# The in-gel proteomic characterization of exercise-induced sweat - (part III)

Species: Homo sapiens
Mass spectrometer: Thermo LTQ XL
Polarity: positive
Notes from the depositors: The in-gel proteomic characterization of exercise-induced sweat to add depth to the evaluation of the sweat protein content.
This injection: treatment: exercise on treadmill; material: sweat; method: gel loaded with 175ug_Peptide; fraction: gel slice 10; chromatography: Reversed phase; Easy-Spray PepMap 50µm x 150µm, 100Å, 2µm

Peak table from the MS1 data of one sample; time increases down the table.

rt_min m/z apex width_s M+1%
53.06 1110.837 3.3e3 21 -
53.06 933.484 3.1e3 16 -
53.10 445.256 4.6e3 26 -
53.10 1115.583 3.1e3 22 -
53.15 1121.569 3.3e3 39 -
53.15 370.883 3.1e3 29 -
53.15 366.140 2.6e3 21 -
53.15 779.955 2.5e3 13 -
53.18 1144.246 3.3e3 46 -
53.29 422.290 6.4e3 16 -
53.29 449.228 5.8e3 16 -
53.32 461.222 4.6e3 17 -
53.32 880.442 2.4e3 20 -
53.61 441.210 8.4e3 21 -
53.61 1144.913 2.9e3 18 -
53.67 479.157 2.7e3 17 -
53.71 503.107 2.6e3 25 -
53.71 366.140 1.9e3 17 -
53.77 1522.022 3.4e3 17 -
53.77 413.266 2.6e3 43 -
53.88 1113.584 5.9e3 25 -
53.88 434.269 3.1e3 13 -
53.92 1177.585 2.8e3 21 -
53.96 369.195 2.4e3 10 -
53.99 779.955 3.2e3 15 -
54.05 1110.837 4.2e3 13 -
54.05 1009.047 3.2e3 10 -
54.05 385.256 2.8e3 13 -
54.12 1116.182 9.6e3 24 -
54.12 445.257 2.7e3 21 -
54.15 374.854 1.9e3 22 -
54.17 427.231 3.6e3 8 -
54.21 1115.782 7.0e3 39 -
54.24 379.171 6.5e3 27 -
54.34 1009.047 3.1e3 14 -
54.34 425.230 2.6e3 19 -
54.37 1120.565 4.2e3 61 -
54.37 351.176 3.3e3 14 -
54.42 1113.583 3.8e3 13 -
54.42 992.526 3.5e3 64 -
54.44 353.230 4.9e3 59 -
54.46 419.995 3.1e3 17 -
54.57 1177.589 2.2e3 10 -
54.59 441.210 2.6e3 13 -
54.61 447.272 4.0e3 8 -
54.64 353.248 6.5e3 12 -
54.66 469.111 5.3e3 12 -
54.66 475.230 4.8e3 10 -
54.66 1201.692 3.2e3 46 -
54.68 371.259 4.3e3 12 -
54.68 351.215 3.3e3 38 -
54.68 682.850 2.7e3 10 -
54.70 758.417 4.9e3 15 -
54.70 437.215 3.6e3 24 -
54.77 367.993 1.8e3 11 -
54.80 361.026 3.4e3 32 -
54.88 503.108 3.4e3 22 -
54.88 1045.566 3.2e3 21 -
54.90 758.416 3.5e3 24 -
55.00 353.248 3.7e3 33 -
55.03 447.272 4.4e3 22 -
55.03 682.857 2.5e3 6 -
55.06 405.264 6.1e3 9 -
55.08 1115.983 8.4e3 20 -
55.08 1116.581 8.4e3 10 -
55.08 427.246 4.4e3 26 -
55.10 503.108 3.3e3 16 -
55.10 363.109 3.1e3 9 -
55.12 1201.694 2.3e3 9 -
55.15 418.996 7.5e3 153 -
55.15 992.525 3.7e3 39 -
55.19 413.267 4.6e3 80 -
55.24 425.231 3.4e3 17 -
55.24 369.243 2.8e3 18 -
55.27 1120.567 3.5e3 23 -
55.31 353.231 5.6e3 17 -
55.31 351.215 3.9e3 26 -
55.31 394.302 2.8e3 16 -
55.33 1119.382 5.4e3 17 -
55.33 367.993 3.2e3 20 -
55.38 357.067 6.6e3 20 -
55.38 1116.583 6.5e3 22 -
55.38 992.526 3.8e3 26 -
55.40 376.900 7.3e3 19 -
55.40 1115.983 6.3e3 15 -
55.40 1113.786 6.2e3 8 -
55.40 357.148 3.2e3 15 -
55.40 437.215 3.0e3 20 -
55.43 1177.586 2.3e3 14 -
55.46 400.985 3.3e3 17 -
55.56 758.416 3.2e3 15 -
55.58 1521.978 6.2e3 12 -
55.58 503.108 3.1e3 12 -
55.58 409.220 2.6e3 21 -
55.62 486.283 9.6e3 13 -
55.65 1201.694 2.4e3 15 -
55.70 383.241 3.5e3 12 -
55.72 456.141 7.7e3 15 -
55.72 446.147 6.4e3 16 -
55.74 377.139 3.3e3 9 -
55.74 504.106 3.1e3 11 -
55.76 376.221 5.8e3 17 -
55.76 532.122 2.5e3 12 -
55.79 434.159 5.2e3 16 -
55.79 401.166 3.9e3 14 -
55.92 682.852 2.9e3 15 -
55.94 1045.567 2.7e3 12 -
55.96 415.037 8.4e3 54 -
55.96 435.236 3.9e3 11 -
55.96 489.056 2.9e3 18 -
55.97 400.985 3.3e3 63 -
56.01 543.377 5.3e3 34 -
56.01 357.067 4.7e3 174 -
56.05 413.266 3.6e3 123 -
56.08 430.088 3.1e3 12 -
56.10 1521.988 3.9e3 28 -
56.21 493.172 8.3e3 10 -
56.21 477.208 5.7e3 11 -
56.21 471.190 5.5e3 11 -
56.24 447.272 4.1e3 11 -
56.32 1116.384 8.1e3 18 -
56.32 551.257 5.6e3 27 -
56.42 443.211 9.3e3 25 -
56.42 1116.183 7.1e3 73 -
56.42 361.026 3.1e3 70 -
56.52 1390.724 5.5e3 48 -
56.65 682.841 3.0e3 47 -
56.87 443.188 9.5e3 28 -
56.87 550.179 8.6e3 32 -
56.87 461.199 6.6e3 33 -
56.87 511.210 6.4e3 36 -
56.87 509.202 6.4e3 43 -
56.87 530.204 6.4e3 33 -
56.87 1115.980 6.1e3 57 -
56.87 481.203 5.2e3 28 -
57.02 477.207 6.8e3 28 -
57.33 467.168 6.2e3 17 -
57.36 991.522 4.2e3 37 -
57.45 369.225 9.2e3 11 -
57.45 383.168 3.4e3 28 -
57.45 682.846 2.6e3 15 -
57.47 475.158 4.5e3 8 -
57.47 430.089 1.9e3 19 -
57.52 503.108 3.6e3 87 -
57.54 425.178 2.3e3 20 -
57.62 555.135 3.2e3 11 -
57.64 367.227 7.3e3 12 -
57.64 400.985 3.2e3 71 -
57.73 367.993 2.8e3 35 -
57.77 391.209 6.7e3 19 -
57.77 447.272 5.6e3 31 -
57.77 352.266 4.7e3 14 -
57.77 488.224 2.6e3 14 -
58.00 1116.380 8.5e3 36 -
58.00 387.202 3.0e3 52 -
58.15 369.225 8.7e3 41 -
58.15 1113.383 8.3e3 53 -
58.15 364.270 8.3e3 52 -
58.15 383.259 7.6e3 32 -
58.15 381.225 7.3e3 43 -
58.15 357.247 5.6e3 27 -
58.30 399.253 4.8e3 52 -
58.44 1521.840 8.6e3 76 -
59.03 649.413 1.7e3 39 -
59.03 563.376 5.0e2 49 -
59.19 708.459 8.2e2 39 -
59.35 405.261 7.8e3 39 -
59.35 661.449 4.6e3 30 -
59.35 639.371 8.6e2 49 -
59.35 683.398 8.0e2 49 -
59.52 697.413 4.6e3 49 -
59.52 395.277 1.3e3 29 -
59.68 550.628 1.8e3 59 25
59.68 648.647 1.7e3 39 -
59.68 755.455 1.1e3 49 -
59.84 355.267 7.2e2 68 -
59.84 549.524 5.3e2 69 -
60.01 639.629 7.1e3 49 33
60.17 371.102 2.8e3 64 34
60.17 507.513 2.0e3 39 -
60.17 467.205 1.8e3 37 -
60.17 445.120 1.4e3 58 -
60.17 533.529 1.3e3 49 -
60.17 521.529 1.2e3 29 -
60.17 603.535 1.2e3 49 -
60.17 369.352 7.9e2 67 -
60.17 551.503 7.1e2 57 -
60.17 571.505 5.1e2 39 -
60.17 431.277 3.3e2 57 -
60.33 440.268 2.5e3 47 -
60.33 383.331 2.0e3 76 36
60.33 445.223 2.0e3 35 -
60.33 367.336 1.1e3 56 -
60.33 643.588 9.4e2 49 -
60.33 357.283 6.9e2 97 -
60.33 385.347 6.9e2 58 -
60.33 385.293 6.6e2 57 -
60.33 363.160 3.9e2 28 -
60.49 371.163 2.3e3 33 -
60.49 607.175 1.8e3 29 33
